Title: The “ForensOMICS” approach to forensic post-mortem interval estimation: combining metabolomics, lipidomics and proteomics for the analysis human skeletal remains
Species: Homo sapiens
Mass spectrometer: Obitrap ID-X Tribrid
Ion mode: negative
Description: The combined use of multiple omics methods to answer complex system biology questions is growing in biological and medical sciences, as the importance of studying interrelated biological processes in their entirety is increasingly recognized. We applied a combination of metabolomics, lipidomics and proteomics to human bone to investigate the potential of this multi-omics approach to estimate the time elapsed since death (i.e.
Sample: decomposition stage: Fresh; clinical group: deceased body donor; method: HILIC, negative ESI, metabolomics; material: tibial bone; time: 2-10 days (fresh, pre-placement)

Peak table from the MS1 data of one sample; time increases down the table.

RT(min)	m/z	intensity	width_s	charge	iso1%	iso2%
1.74	353.181	1.9e5	6	-	-	-
1.74	369.213	1.8e5	8	-	-	-
1.74	373.207	1.8e5	6	-	-	-
1.74	444.244	1.7e5	4	-	-	-
1.74	385.207	1.6e5	5	-	-	-
1.74	440.249	1.5e5	7	-	-	-
1.74	367.197	1.4e5	8	-	-	-
1.74	370.208	1.4e5	6	-	-	-
1.74	442.229	1.4e5	9	-	-	-
1.74	515.282	1.3e5	8	-	-	-
1.74	397.207	1.3e5	6	-	-	-
1.74	387.273	1.2e5	5	-	-	-
1.74	585.323	1.2e5	5	-	-	-
1.74	367.160	1.1e5	7	-	-	-
1.74	511.287	1.1e5	6	-	-	-
1.74	452.249	1.0e5	7	-	-	-
1.74	414.234	1.0e5	6	-	-	-
1.74	427.217	9.6e4	7	-	-	-
1.74	562.954	8.8e4	8	-	-	-
1.74	642.344	8.7e4	5	-	-	-
1.74	365.181	8.2e4	6	-	-	-
1.74	429.196	7.6e4	8	-	-	-
1.74	445.227	6.8e4	5	-	-	-
1.74	598.318	6.7e4	5	-	-	-
1.74	643.495	6.6e4	5	-	-	-
1.74	497.332	6.6e4	7	-	-	-
1.74	375.273	6.0e4	7	-	-	-
1.74	383.169	5.6e4	12	-	-	-
1.74	594.322	5.5e4	7	-	-	-
1.74	431.227	4.8e4	8	-	-	-
1.74	401.216	4.3e4	9	-	-	-
1.75	359.192	2.1e5	6	-	-	-
1.75	497.271	1.6e5	8	-	-	-
1.75	500.271	1.4e5	4	-	-	-
1.75	472.276	1.2e5	7	1	35	-
1.75	398.239	1.2e5	5	-	-	-
1.75	381.212	9.4e4	8	-	-	-
1.75	387.223	9.0e4	6	-	-	-
1.75	466.228	7.5e4	8	-	-	-
1.75	356.230	7.5e4	3	-	-	-
1.75	356.192	7.4e4	7	-	-	-
1.75	465.268	7.4e4	8	-	-	-
1.75	426.269	7.3e4	6	-	-	-
1.75	411.201	7.2e4	11	-	-	-
1.75	430.265	6.2e4	8	-	-	-
1.75	443.212	6.1e4	8	-	-	-
1.75	360.176	5.8e4	7	-	-	-
1.75	514.286	5.8e4	7	-	-	-
1.75	466.265	5.4e4	7	-	-	-
1.75	582.320	5.3e4	8	-	-	-
1.75	377.181	5.2e4	6	-	-	-
1.75	599.340	5.2e4	8	-	-	-
1.75	613.392	5.0e4	3	-	-	-
1.75	459.244	5.0e4	2	-	-	-
1.75	393.188	4.5e4	4	-	-	-
1.75	623.450	4.5e4	10	-	-	-
1.75	506.224	4.2e4	3	-	-	-
1.75	416.250	4.0e4	7	-	-	-
1.76	415.218	1.3e5	6	-	-	-
1.76	523.287	1.1e5	5	-	-	-
1.76	429.233	1.0e5	7	-	-	-
1.76	444.281	9.3e4	5	-	-	-
1.76	484.276	7.7e4	7	-	-	-
1.76	539.319	7.5e4	8	-	-	-
1.76	405.211	7.4e4	12	-	-	-
1.76	512.270	7.3e4	4	-	-	-
1.76	463.253	7.2e4	9	-	-	-
1.76	410.239	6.3e4	12	-	-	-
1.76	682.377	6.3e4	3	-	-	-
1.76	442.265	6.2e4	5	-	-	-
1.76	486.291	5.8e4	5	-	-	-
1.76	543.314	5.4e4	6	-	-	-
1.76	513.341	5.4e4	19	-	-	-
1.76	510.291	4.8e4	9	-	-	-
1.76	377.218	4.7e4	9	-	-	-
1.76	398.275	4.2e4	7	-	-	-
1.76	411.237	3.9e4	19	-	-	-
1.77	421.278	2.2e5	11	-	-	-
1.77	413.238	1.0e5	9	-	-	-
1.77	454.265	9.4e4	6	-	-	-
1.77	537.303	7.0e4	9	-	-	-
1.77	527.318	6.8e4	7	-	-	-
1.77	385.185	6.5e4	13	-	-	-
1.77	411.222	5.9e4	10	-	-	-
1.77	622.353	4.2e4	6	-	-	-
1.78	399.223	1.1e5	11	-	-	-
1.78	383.228	1.1e5	9	-	-	-
1.78	445.243	9.1e4	16	-	-	-
1.78	500.307	8.9e4	9	-	-	-
1.78	521.912	7.0e4	9	-	-	-
1.78	944.805	4.1e4	5	-	-	-
1.79	401.238	9.8e4	7	-	-	-
1.79	528.302	7.8e4	9	-	-	-
1.79	568.306	6.5e4	8	-	-	-
1.79	385.244	6.4e4	9	-	-	-
1.79	472.312	5.7e4	8	-	-	-
1.79	657.886	5.5e4	7	-	-	-
1.79	434.129	4.5e4	7	-	-	-
1.79	648.007	4.3e4	7	-	-	-
1.80	724.870	2.1e5	9	-	-	-
1.80	582.878	7.7e4	10	2	46	-
1.80	441.233	7.1e4	10	-	-	-
1.80	637.087	6.5e4	8	-	-	-
1.80	377.193	6.3e4	14	-	-	-
1.80	705.075	5.5e4	5	-	-	-
1.80	568.340	4.5e4	5	-	-	-
1.80	605.873	4.4e4	9	-	-	-
1.80	369.190	4.2e4	11	-	-	-
1.80	512.307	4.2e4	8	-	-	-
1.81	437.216	1.4e5	11	-	-	-
1.81	792.857	1.4e5	8	-	-	-
1.81	427.254	1.2e5	8	-	-	-
1.81	515.182	9.9e4	5	-	-	-
1.81	369.249	9.7e4	10	-	-	-
1.81	443.249	9.5e4	11	-	-	-
1.81	569.100	9.3e4	7	-	-	-
1.81	367.233	8.2e4	8	-	-	-
1.81	395.205	8.1e4	15	-	-	-
1.81	498.291	7.2e4	10	-	-	-
1.81	354.202	6.0e4	8	-	-	-
1.81	425.238	5.5e4	6	-	-	-
1.81	353.159	5.2e4	11	-	-	-
1.81	695.436	4.7e4	9	-	-	-
1.81	441.269	4.6e4	8	-	-	-
1.81	411.258	4.5e4	11	-	-	-
1.81	409.184	4.0e4	4	-	-	-
1.82	433.126	1.8e5	7	-	-	-
1.82	415.254	1.3e5	10	-	-	-
1.82	397.243	1.3e5	8	-	-	-
1.82	559.022	9.9e4	7	-	-	-
1.82	787.077	8.6e4	8	-	-	-
1.82	643.440	8.5e4	7	-	-	-
1.82	557.367	7.7e4	14	-	-	-
1.82	855.063	6.7e4	8	-	-	-
1.82	650.865	6.3e4	8	-	-	-
1.82	611.378	5.4e4	11	-	-	-
1.82	552.309	5.2e4	5	-	-	-
1.82	427.231	5.1e4	8	-	-	-
1.82	429.211	4.9e4	6	-	-	-
1.83	651.103	1.8e5	7	1	36	-
1.83	447.258	1.6e5	11	-	-	-
1.83	719.090	1.4e5	6	-	-	-
1.83	501.113	1.4e5	7	-	-	-
1.83	373.043	1.3e5	9	-	-	-
1.83	531.103	1.2e5	4	-	-	-
1.83	383.240	1.1e5	8	-	-	-
1.83	463.115	1.1e5	5	-	-	-
1.83	395.128	1.1e5	6	-	-	-
1.83	443.285	1.0e5	5	-	-	-
1.83	565.333	9.2e4	7	-	-	-
1.83	623.341	7.8e4	5	-	-	-
1.83	637.359	7.1e4	7	-	-	-
1.83	422.280	7.0e4	8	-	-	-
1.83	537.341	6.8e4	9	-	-	-
1.83	457.264	6.1e4	9	-	-	-
1.83	923.050	5.7e4	5	-	-	-
1.83	517.199	5.7e4	8	-	-	-
1.83	371.228	5.4e4	10	-	-	-
1.83	625.359	5.4e4	6	-	-	-
1.83	374.044	5.3e4	8	-	-	-
1.83	467.262	5.1e4	14	-	-	-
1.83	372.211	5.0e4	8	-	-	-
1.83	389.216	4.9e4	13	-	-	-
1.83	401.180	4.5e4	4	-	-	-
1.83	430.251	4.4e4	9	-	-	-
1.83	393.189	4.4e4	6	-	-	-
1.83	928.831	4.2e4	5	-	-	-
1.83	517.087	4.1e4	4	-	-	-
1.83	391.196	4.1e4	10	-	-	-
1.83	423.007	3.9e4	7	-	-	-
1.84	353.198	1.8e5	8	-	-	-
1.84	463.325	8.1e4	12	-	-	-
1.84	589.898	7.7e4	8	-	-	-
1.84	860.843	7.6e4	9	-	-	-
1.84	395.228	6.4e4	9	-	-	-
1.84	639.375	6.0e4	5	-	-	-
1.84	645.323	5.4e4	4	-	-	-
1.84	458.877	5.0e4	8	-	-	-
1.84	718.852	4.7e4	8	-	-	-
1.84	369.262	4.7e4	11	-	-	-
1.84	471.280	4.1e4	8	-	-	-
1.84	371.169	4.0e4	8	-	-	-
1.84	554.322	4.0e4	4	-	-	-
1.84	373.185	4.0e4	7	-	-	-
1.85	397.224	1.5e5	9	1	28	-
1.85	435.200	1.2e5	11	-	-	-
1.85	419.205	8.6e4	5	-	-	-
1.85	735.064	4.9e4	6	-	-	-
1.85	377.002	4.2e4	5	-	-	-
1.86	740.843	1.8e5	9	-	-	-
1.86	447.196	1.3e5	10	-	-	-
1.86	552.856	1.1e5	8	-	-	-
1.86	808.830	1.1e5	9	-	-	-
1.86	440.996	1.0e5	6	-	-	-
1.86	487.001	8.0e4	6	-	-	-
1.86	756.817	7.3e4	8	-	-	-
1.86	599.090	7.0e4	6	-	-	-
1.86	449.212	6.9e4	6	-	-	-
1.86	540.360	6.2e4	15	-	-	-
1.86	455.285	6.1e4	7	-	-	-
1.86	364.217	5.4e4	11	-	-	-
1.86	535.364	4.1e4	9	-	-	-
1.87	597.131	1.9e5	9	-	-	-
1.87	429.247	1.6e5	9	-	-	-
1.87	431.201	1.1e5	10	-	-	-
1.87	688.830	1.1e5	8	-	-	-
1.87	484.869	1.0e5	8	-	-	-
1.87	387.259	8.9e4	8	-	-	-
1.87	462.160	8.7e4	9	-	-	-
1.87	876.816	6.1e4	9	-	-	-
1.87	387.214	5.7e4	15	-	-	-
1.87	416.881	5.4e4	8	3	81	-
1.87	462.878	4.3e4	4	-	-	-
1.87	510.879	4.2e4	9	-	-	-
1.87	363.202	4.0e4	5	-	-	-
1.88	514.891	1.1e5	12	-	-	-
1.88	373.221	7.3e4	14	-	-	-
1.88	530.148	7.1e4	10	-	-	-
1.88	363.252	6.8e4	15	-	-	-
1.88	499.188	6.0e4	6	-	-	-
1.88	824.805	5.5e4	5	-	-	-
1.88	387.200	5.2e4	17	-	-	-
1.88	578.867	4.9e4	10	-	-	-
1.88	361.164	4.7e4	9	-	-	-
1.88	567.175	4.7e4	9	-	-	-
1.88	659.340	3.9e4	6	-	-	-
1.89	539.357	1.4e5	18	-	-	-
1.89	620.843	1.3e5	8	-	-	-
1.89	801.093	8.6e4	8	-	-	-
1.89	869.080	5.9e4	8	-	-	-
1.90	477.131	7.8e4	9	1	37	-
1.90	361.198	5.7e4	11	-	-	-
1.90	817.067	5.2e4	7	-	-	-
1.91	733.106	1.1e5	11	-	-	-
1.91	441.250	9.5e4	10	-	-	-
1.91	885.054	5.4e4	4	-	-	-
1.92	665.119	1.5e5	9	-	-	-
1.92	409.144	1.2e5	6	1	24	-
1.92	545.118	9.7e4	8	-	-	-
1.92	749.080	7.8e4	5	-	-	-
1.92	485.276	5.7e4	11	-	-	-
1.92	415.290	4.9e4	8	-	-	-
1.93	613.105	8.0e4	8	-	-	-
1.93	681.093	6.8e4	9	-	-	-
1.93	598.135	5.2e4	9	-	-	-
1.93	624.319	5.1e4	5	-	-	-
1.93	433.010	4.4e4	14	-	-	-
1.94	395.242	1.7e5	6	1	32	-
1.94	657.457	1.7e5	5	1	49	-
1.94	445.294	1.1e5	8	1	33	-
1.94	491.321	9.0e4	9	1	27	-
1.94	651.374	7.9e4	5	-	-	-
1.94	771.542	7.2e4	8	1	63	25
1.94	673.355	6.4e4	5	-	-	-
1.94	593.349	5.3e4	3	-	-	-
1.94	380.044	5.3e4	6	-	-	-
1.94	525.341	4.7e4	9	-	-	-
1.94	448.062	4.0e4	9	-	-	-
1.95	371.205	7.0e4	23	-	-	-
1.95	405.248	6.6e4	11	-	-	-
1.95	729.496	5.0e4	7	1	62	-
1.95	370.221	4.6e4	10	-	-	-
1.95	359.185	4.5e4	8	-	-	-
1.95	510.233	4.2e4	7	-	-	-
1.96	359.206	8.4e4	8	-	-	-
1.96	357.190	5.0e4	12	-	-	-
1.96	551.357	4.7e4	14	-	-	-
1.96	429.299	4.3e4	12	-	-	-
1.97	371.064	2.0e5	5	1	29	17
1.97	387.285	1.8e5	5	1	20	-
1.97	447.062	1.3e5	7	-	-	-
1.97	373.201	6.5e4	8	-	-	-
1.97	687.370	4.9e4	4	-	-	-
1.97	699.502	4.8e4	6	-	-	-
1.97	355.210	4.5e4	17	-	-	-
1.97	387.237	4.5e4	15	-	-	-
1.97	607.455	4.4e4	10	-	-	-
1.97	637.488	4.3e4	8	-	-	-
1.97	397.167	4.1e4	16	-	-	-
1.97	609.471	4.0e4	31	-	-	-
1.97	507.028	4.0e4	14	-	-	-
1.97	353.214	2.0e5	13	-	-	-
1.97	439.352	1.5e5	6	1	27	-
1.97	672.475	9.8e4	6	1	35	-
1.97	665.389	9.1e4	3	1	46	-
1.97	435.294	8.5e4	6	-	-	-
1.97	423.159	8.0e4	6	-	-	-
1.97	591.461	4.8e4	8	-	-	-
1.97	497.026	4.7e4	10	-	-	-
1.97	645.418	4.2e4	8	-	-	-
1.97	456.342	4.1e4	5	-	-	-
1.98	543.160	1.8e5	6	1	28	-
1.98	389.253	1.2e5	7	-	-	-
1.98	611.147	1.2e5	6	1	21	-
1.98	785.558	7.6e4	6	-	-	-
1.98	679.134	7.2e4	5	1	33	-
1.98	553.329	7.1e4	7	-	-	-
1.98	559.134	5.7e4	6	-	-	-
1.98	524.249	5.5e4	6	-	-	-
1.98	747.122	4.8e4	7	-	-	-
1.98	421.235	4.3e4	6	-	-	-
1.99	521.081	5.3e4	6	1	46	-
1.99	452.276	4.8e4	6	-	-	-
1.99	491.147	4.7e4	6	-	-	-
2.00	365.216	2.2e5	6	1	19	-
2.00	671.472	2.1e5	6	-	-	-
2.01	417.209	1.4e5	6	1	28	-
2.01	679.404	7.1e4	5	-	-	-
2.01	638.334	6.8e4	5	-	-	-
2.01	786.560	5.3e4	6	-	-	-
2.01	701.386	4.8e4	4	-	-	-
2.01	583.345	4.6e4	17	-	-	-
2.01	361.221	4.1e4	8	-	-	-
2.02	381.227	1.8e5	9	1	22	-
2.02	485.067	6.6e4	5	-	-	-
2.02	439.268	4.1e4	6	-	-	-
2.03	413.252	1.6e5	8	1	26	-
2.03	433.216	1.2e5	14	-	-	-
2.03	585.096	6.4e4	5	1	37	48
2.03	388.251	4.2e4	6	-	-	-
2.03	478.292	3.9e4	4	-	-	-
2.05	425.256	1.4e5	5	1	17	23
2.05	567.460	4.5e4	9	-	-	-
2.05	728.987	4.1e4	6	-	-	-
2.05	567.351	3.9e4	23	-	-	-
2.06	596.998	1.5e5	5	1	21	-
2.06	603.500	9.0e4	6	1	50	-
2.06	805.552	6.1e4	5	1	49	-
2.06	631.999	5.7e4	6	-	-	-
2.06	675.539	4.5e4	5	-	-	-
2.06	771.528	4.4e4	6	-	-	-
2.07	431.315	7.7e4	6	1	34	-
2.07	469.282	7.5e4	7	-	-	-
2.07	697.449	6.9e4	36	-	-	-
2.07	421.315	6.3e4	5	-	-	-
2.07	749.481	6.2e4	26	-	-	-
2.07	601.484	5.8e4	8	1	46	-
2.07	354.217	4.4e4	10	-	-	-
2.07	524.998	4.0e4	3	-	-	-
2.08	513.307	6.3e4	6	-	-	-
2.08	355.284	6.1e4	14	-	-	-
2.08	423.250	5.0e4	8	-	-	-
2.08	717.585	4.5e4	8	1	67	-
2.08	456.277	4.5e4	6	-	-	-
2.09	480.276	1.0e5	7	1	42	-
2.09	741.586	8.2e4	11	1	73	-
2.09	463.341	5.5e4	5	-	-	-
2.09	569.191	4.3e4	13	-	-	-
2.09	569.476	4.3e4	5	-	-	-
2.10	627.500	1.9e5	12	1	54	-
2.10	741.476	1.2e5	19	-	-	-
2.10	642.004	9.3e4	3	-	-	-
2.10	509.286	8.8e4	6	1	26	-
2.10	593.476	7.9e4	13	-	-	-
2.10	595.492	7.5e4	7	-	-	-
2.10	1066.992	7.4e4	6	-	-	-
2.10	441.283	6.1e4	8	-	-	-
2.10	405.240	6.1e4	9	-	-	-
2.10	570.366	6.1e4	9	-	-	-
2.10	867.253	4.7e4	5	-	-	-
2.10	557.332	4.5e4	8	-	-	-
2.10	667.513	4.4e4	5	-	-	-
2.10	599.377	4.4e4	13	-	-	-
2.10	545.367	3.9e4	10	-	-	-
2.10	407.200	3.9e4	6	-	-	-
2.11	743.601	1.2e5	9	-	-	-
2.11	737.482	1.1e5	19	-	-	-
2.11	739.460	8.0e4	20	-	-	-
2.11	594.363	7.7e4	11	-	-	-
2.11	699.539	6.5e4	9	1	65	-
2.11	585.362	6.0e4	7	-	-	-
2.11	554.332	5.4e4	14	-	-	-
2.11	565.372	4.1e4	18	-	-	-
2.11	395.151	4.1e4	19	-	-	-
2.11	759.486	3.9e4	18	-	-	-
2.12	596.379	1.2e5	8	-	-	-
2.12	407.255	9.9e4	7	1	34	36
2.12	405.226	6.9e4	5	-	-	-
2.12	685.450	5.3e4	17	-	-	-
2.13	701.554	7.5e4	9	1	68	-
2.13	501.204	6.1e4	15	-	-	-
2.14	482.292	1.7e5	7	1	39	-
2.14	743.491	1.2e5	18	-	-	-
2.14	713.479	9.8e4	22	-	-	-
2.14	395.261	9.1e4	10	-	-	-
2.14	569.367	8.6e4	13	-	-	-
2.14	527.357	7.2e4	20	-	-	-
2.14	744.604	6.6e4	9	1	46	-
2.14	767.492	6.3e4	21	-	-	-
2.14	467.300	5.4e4	8	-	-	-
2.14	543.351	5.3e4	9	-	-	-
2.14	572.386	5.2e4	10	-	-	-
2.14	757.470	5.2e4	19	-	-	-
2.14	639.409	4.9e4	16	-	-	-
2.14	758.470	4.4e4	12	-	-	-
2.15	723.466	1.3e5	27	-	-	-
2.15	559.383	9.3e4	6	1	30	-
2.15	738.484	6.4e4	15	-	-	-
2.15	512.297	4.6e4	4	-	-	-
2.15	781.507	3.9e4	25	-	-	-
